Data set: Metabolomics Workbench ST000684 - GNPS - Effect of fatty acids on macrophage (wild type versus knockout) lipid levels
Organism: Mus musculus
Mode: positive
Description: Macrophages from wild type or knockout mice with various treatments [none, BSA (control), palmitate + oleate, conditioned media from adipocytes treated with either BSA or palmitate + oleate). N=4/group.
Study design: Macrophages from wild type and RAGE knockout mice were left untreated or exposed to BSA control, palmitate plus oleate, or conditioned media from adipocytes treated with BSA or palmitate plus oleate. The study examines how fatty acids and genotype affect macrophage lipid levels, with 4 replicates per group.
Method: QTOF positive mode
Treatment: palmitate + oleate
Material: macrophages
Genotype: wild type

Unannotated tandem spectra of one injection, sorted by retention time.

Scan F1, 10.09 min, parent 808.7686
VERY STRONG (> 50 %):
808.7661
STRONG (15–50 %):
535.5022,537.5182,549.4860
MEDIUM (4–15 %):
509.4852,563.5252
WEAK (≤ 4 %):
521.4478,534.4974,550.4904,551.5057

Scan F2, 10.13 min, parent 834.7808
VERY STRONG (> 50 %):
834.7836
STRONG (15–50 %):
535.5013,563.5317,575.5026
MEDIUM (4–15 %):
537.5162,561.5121
WEAK (≤ 4 %):
547.4702,562.5264,576.5039,577.5124

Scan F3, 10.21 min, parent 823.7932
VERY STRONG (> 50 %):
823.7883
MEDIUM (4–15 %):
524.5066,549.4844,550.5098,552.5352,578.5491
WEAK (≤ 4 %):
551.5000,553.5028,554.5179,564.5166

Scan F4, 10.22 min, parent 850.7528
VERY STRONG (> 50 %):
551.5063,577.5142
STRONG (15–50 %):
561.4846,576.5070,579.5566,815.6599
MEDIUM (4–15 %):
553.5403,578.5500,591.5595,799.6244

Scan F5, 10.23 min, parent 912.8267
VERY STRONG (> 50 %):
567.5565,912.8219
STRONG (15–50 %):
623.5045,639.5577,895.7992
MEDIUM (4–15 %):
293.2267,311.2373,566.5542
WEAK (≤ 4 %):
313.2734,624.5070

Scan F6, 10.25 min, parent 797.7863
VERY STRONG (> 50 %):
523.4702,524.4744,551.5019,552.5053
MEDIUM (4–15 %):
239.2369,724.6975
WEAK (≤ 4 %):
211.2055,240.2401,795.1986

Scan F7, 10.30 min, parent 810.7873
VERY STRONG (> 50 %):
537.5190,551.5027,810.7846
MEDIUM (4–15 %):
552.5078
WEAK (≤ 4 %):
523.4722,536.5166,565.5475

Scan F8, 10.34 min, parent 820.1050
VERY STRONG (> 50 %):
547.4659,549.4750,549.4981,551.4962,577.5349,784.7751,785.6689,803.6965,803.8056
STRONG (15–50 %):
575.5019

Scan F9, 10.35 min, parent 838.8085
VERY STRONG (> 50 %):
549.4885,565.5426,567.5576,838.8079
STRONG (15–50 %):
539.5276,593.5747
MEDIUM (4–15 %):
550.4908,551.5026,564.5390
WEAK (≤ 4 %):
566.5537

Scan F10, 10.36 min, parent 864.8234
VERY STRONG (> 50 %):
565.5406,575.5026,593.5722,864.8212
STRONG (15–50 %):
567.5568,591.5568
MEDIUM (4–15 %):
564.5380,576.5076,577.5189,847.7950

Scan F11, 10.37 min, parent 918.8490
VERY STRONG (> 50 %):
613.8913,614.8951
STRONG (15–50 %):
88.1131,918.8451
MEDIUM (4–15 %):
612.8872,615.8983

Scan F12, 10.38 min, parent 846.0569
VERY STRONG (> 50 %):
337.2715,547.4762,549.4920,551.4988,564.5399,573.4922
STRONG (15–50 %):
575.5104,577.5248,661.6006,813.7532

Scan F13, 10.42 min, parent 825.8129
VERY STRONG (> 50 %):
825.8098
STRONG (15–50 %):
552.5311
MEDIUM (4–15 %):
551.5027
WEAK (≤ 4 %):
537.4896,553.5103,554.5113,566.5516,686.6779,752.7233

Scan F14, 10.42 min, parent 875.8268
VERY STRONG (> 50 %):
575.5025,576.5055,577.5176,578.5208,601.5182,602.5217,604.5367
STRONG (15–50 %):
552.5065,603.5342,858.7626

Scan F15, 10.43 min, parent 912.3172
VERY STRONG (> 50 %):
912.3156
STRONG (15–50 %):
591.5327,607.8540,608.8604,609.8667,610.8718,625.5209,639.5358,895.7721
MEDIUM (4–15 %):
611.8775

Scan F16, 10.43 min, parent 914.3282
VERY STRONG (> 50 %):
610.8737,914.3268
STRONG (15–50 %):
609.8676,611.8799,612.8864
MEDIUM (4–15 %):
608.8611,613.8918
WEAK (≤ 4 %):
567.5511,641.5670,897.7812

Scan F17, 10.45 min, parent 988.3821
VERY STRONG (> 50 %):
906.7603
STRONG (15–50 %):
88.1128,930.7551
MEDIUM (4–15 %):
715.6223,905.7763,971.8628
WEAK (≤ 4 %):
689.5991,903.7404,905.7403,953.8400

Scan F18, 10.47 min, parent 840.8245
VERY STRONG (> 50 %):
551.5025,567.5561,840.8228
MEDIUM (4–15 %):
552.5071,566.5546
WEAK (≤ 4 %):
239.2365

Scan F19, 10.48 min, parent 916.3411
VERY STRONG (> 50 %):
567.5549,627.5309,643.5855,899.8230,916.3371
STRONG (15–50 %):
611.8787,612.8792
MEDIUM (4–15 %):
315.2657,613.8896,617.5682

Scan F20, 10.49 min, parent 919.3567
VERY STRONG (> 50 %):
614.8917,919.3501
STRONG (15–50 %):
613.8895
MEDIUM (4–15 %):
615.8998
WEAK (≤ 4 %):
577.5190,612.8873,630.5356,902.3664,902.7874,902.8964

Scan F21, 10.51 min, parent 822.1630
VERY STRONG (> 50 %):
523.4717,549.4874,551.5057,577.5162
MEDIUM (4–15 %):
184.0726,549.5215,566.5384
WEAK (≤ 4 %):
549.5612,805.7111,805.7531

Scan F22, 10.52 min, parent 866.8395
VERY STRONG (> 50 %):
567.5561,577.5180,593.5721,866.8385
STRONG (15–50 %):
578.5237
MEDIUM (4–15 %):
566.5547,592.5699,849.8144
WEAK (≤ 4 %):
265.2524,864.0682

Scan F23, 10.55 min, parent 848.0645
VERY STRONG (> 50 %):
549.4893,575.5053,577.5184
STRONG (15–50 %):
603.5304
MEDIUM (4–15 %):
184.0743,549.5103,551.4926,592.5596,761.5684,761.6030

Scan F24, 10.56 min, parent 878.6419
VERY STRONG (> 50 %):
577.5189,578.5220,579.5242,604.5380,605.5407
STRONG (15–50 %):
603.5352,861.7858
MEDIUM (4–15 %):
265.2536,876.0031
WEAK (≤ 4 %):
266.2572

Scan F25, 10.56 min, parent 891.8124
VERY STRONG (> 50 %):
592.5717,603.5369
STRONG (15–50 %):
593.5746
MEDIUM (4–15 %):
59.0634,591.5660,604.5403
WEAK (≤ 4 %):
874.8287

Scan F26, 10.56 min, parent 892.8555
VERY STRONG (> 50 %):
593.5729,603.5352,892.8548
MEDIUM (4–15 %):
592.5714,604.5412,875.8309
WEAK (≤ 4 %):
265.2529,594.5809

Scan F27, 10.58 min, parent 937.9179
VERY STRONG (> 50 %):
937.9062
STRONG (15–50 %):
855.7399
MEDIUM (4–15 %):
88.1135,102.1283
WEAK (≤ 4 %):
89.1158,103.1318,104.0707,577.5105,856.7480

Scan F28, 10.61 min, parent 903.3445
VERY STRONG (> 50 %):
603.5331,604.5374
STRONG (15–50 %):
886.7952
MEDIUM (4–15 %):
265.2527,339.2903,605.5521,606.1542,606.5374
WEAK (≤ 4 %):
630.5554,900.9352

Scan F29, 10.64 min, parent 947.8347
VERY STRONG (> 50 %):
88.1131
STRONG (15–50 %):
643.9355,644.9432
MEDIUM (4–15 %):
89.1168,577.5220,611.8809,612.8878,613.8934,645.9520,881.7530

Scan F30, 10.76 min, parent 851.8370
VERY STRONG (> 50 %):
551.5032,578.5227,579.5344
STRONG (15–50 %):
552.5076,577.5192
WEAK (≤ 4 %):
239.2359

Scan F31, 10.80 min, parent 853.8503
VERY STRONG (> 50 %):
552.5072,579.5345,580.5382
STRONG (15–50 %):
551.5043
MEDIUM (4–15 %):
780.7606
WEAK (≤ 4 %):
553.5093,714.7088,851.0988

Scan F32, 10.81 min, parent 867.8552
VERY STRONG (> 50 %):
579.5344,580.5381
MEDIUM (4–15 %):
594.5690
WEAK (≤ 4 %):
566.5494

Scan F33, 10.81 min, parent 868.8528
VERY STRONG (> 50 %):
580.5389,581.5415
STRONG (15–50 %):
567.5579,579.5364,595.5889
WEAK (≤ 4 %):
551.5027,594.5681

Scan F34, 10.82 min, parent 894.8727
VERY STRONG (> 50 %):
894.8669
STRONG (15–50 %):
593.5724,595.5876,605.5496
MEDIUM (4–15 %):
577.5178,606.5547,621.6022
WEAK (≤ 4 %):
567.5557,592.5679,594.5799

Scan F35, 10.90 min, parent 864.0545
VERY STRONG (> 50 %):
563.5385,564.5419,590.5579
STRONG (15–50 %):
578.5226,589.5546,604.5385,846.7990
MEDIUM (4–15 %):
565.5455,577.5195,603.5352

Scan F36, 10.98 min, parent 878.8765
VERY STRONG (> 50 %):
579.5891
STRONG (15–50 %):
577.5200,578.5244,589.5555,605.5486,861.8414
MEDIUM (4–15 %):
593.5701,603.5362,604.5406
WEAK (≤ 4 %):
590.5587

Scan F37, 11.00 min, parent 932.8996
VERY STRONG (> 50 %):
577.5185,633.5802,659.5967
STRONG (15–50 %):
603.5343,605.5498,631.5658
MEDIUM (4–15 %):
551.5026,915.8387
WEAK (≤ 4 %):
549.4854,634.5839

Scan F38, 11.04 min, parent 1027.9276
VERY STRONG (> 50 %):
634.9313,635.9394,1027.9203
STRONG (15–50 %):
761.0239
MEDIUM (4–15 %):
636.9449,760.0217,945.8190,1009.9127
WEAK (≤ 4 %):
633.9249,903.3615

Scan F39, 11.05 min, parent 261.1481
VERY STRONG (> 50 %):
98.9748,99.9791,140.0012,201.0595,242.9815
STRONG (15–50 %):
141.0064,141.0449,160.0093,202.0948,244.1534

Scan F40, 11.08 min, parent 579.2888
VERY STRONG (> 50 %):
301.1410
STRONG (15–50 %):
579.2889

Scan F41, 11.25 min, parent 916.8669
VERY STRONG (> 50 %):
916.8594
STRONG (15–50 %):
617.5837,643.6014,899.8411
MEDIUM (4–15 %):
537.5239,563.5408,565.5551,593.5844,619.5994,657.5758

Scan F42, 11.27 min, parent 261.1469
VERY STRONG (> 50 %):
98.9749,242.9700
STRONG (15–50 %):
99.9786,139.9982,140.9782,141.0028,160.0132,160.0418
MEDIUM (4–15 %):
142.0322,200.9412

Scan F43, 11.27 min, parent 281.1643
VERY STRONG (> 50 %):
149.0221,150.0258,151.0277
STRONG (15–50 %):
207.0905,281.1646
MEDIUM (4–15 %):
206.0873
WEAK (≤ 4 %):
121.0271,122.0317,123.0342,205.0854

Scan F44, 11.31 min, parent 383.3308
VERY STRONG (> 50 %):
301.1402,383.3293
WEAK (≤ 4 %):
102.1268

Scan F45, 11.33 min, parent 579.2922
VERY STRONG (> 50 %):
301.1408
STRONG (15–50 %):
579.2919

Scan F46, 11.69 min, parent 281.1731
VERY STRONG (> 50 %):
149.0229,150.0264,151.0278
STRONG (15–50 %):
207.0914
MEDIUM (4–15 %):
122.0312,205.0865,206.0871
WEAK (≤ 4 %):
121.0286,123.0329

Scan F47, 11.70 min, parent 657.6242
VERY STRONG (> 50 %):
657.6259
MEDIUM (4–15 %):
440.3867,580.3246,592.3738,621.0875,621.5867,640.4313
WEAK (≤ 4 %):
310.0380,338.0871,622.4748

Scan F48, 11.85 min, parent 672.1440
VERY STRONG (> 50 %):
672.1465
MEDIUM (4–15 %):
552.5078,574.4923
WEAK (≤ 4 %):
123.1159,393.2993,394.2993,635.5981,636.1086,669.9885,670.5062

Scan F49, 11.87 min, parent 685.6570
VERY STRONG (> 50 %):
685.6592
MEDIUM (4–15 %):
391.2851
WEAK (≤ 4 %):
123.1167,149.0222,279.1599,440.3842,468.4136,649.1115,667.9114,683.4559

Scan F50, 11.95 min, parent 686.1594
VERY STRONG (> 50 %):
391.2844,686.1617
STRONG (15–50 %):
149.0224,279.1589
MEDIUM (4–15 %):
167.0340,205.0850
WEAK (≤ 4 %):
113.1321,261.1472,408.3105,649.6195

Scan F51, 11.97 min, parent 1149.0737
VERY STRONG (> 50 %):
1149.0739
STRONG (15–50 %):
537.5238,577.5178,849.7865,875.8066,889.7859
MEDIUM (4–15 %):
551.4995,563.5361,863.7706,1132.0488

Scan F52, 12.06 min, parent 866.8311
VERY STRONG (> 50 %):
866.8242
STRONG (15–50 %):
579.5348
MEDIUM (4–15 %):
567.5559,577.5175,593.5738
WEAK (≤ 4 %):
59.0631,578.5221,671.6467,672.1443,806.5986

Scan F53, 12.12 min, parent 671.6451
VERY STRONG (> 50 %):
671.6443
MEDIUM (4–15 %):
393.2979,551.5016,573.4862
WEAK (≤ 4 %):
123.1172,301.1399,635.0982,635.6016,669.5001

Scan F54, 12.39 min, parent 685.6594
VERY STRONG (> 50 %):
685.6600
WEAK (≤ 4 %):
123.1166,149.0228,279.1594,391.2851,468.4090,649.1179,649.6190,683.4720

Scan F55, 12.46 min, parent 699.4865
VERY STRONG (> 50 %):
699.4932
STRONG (15–50 %):
579.5339,601.5160
WEAK (≤ 4 %):
617.5132,663.1261
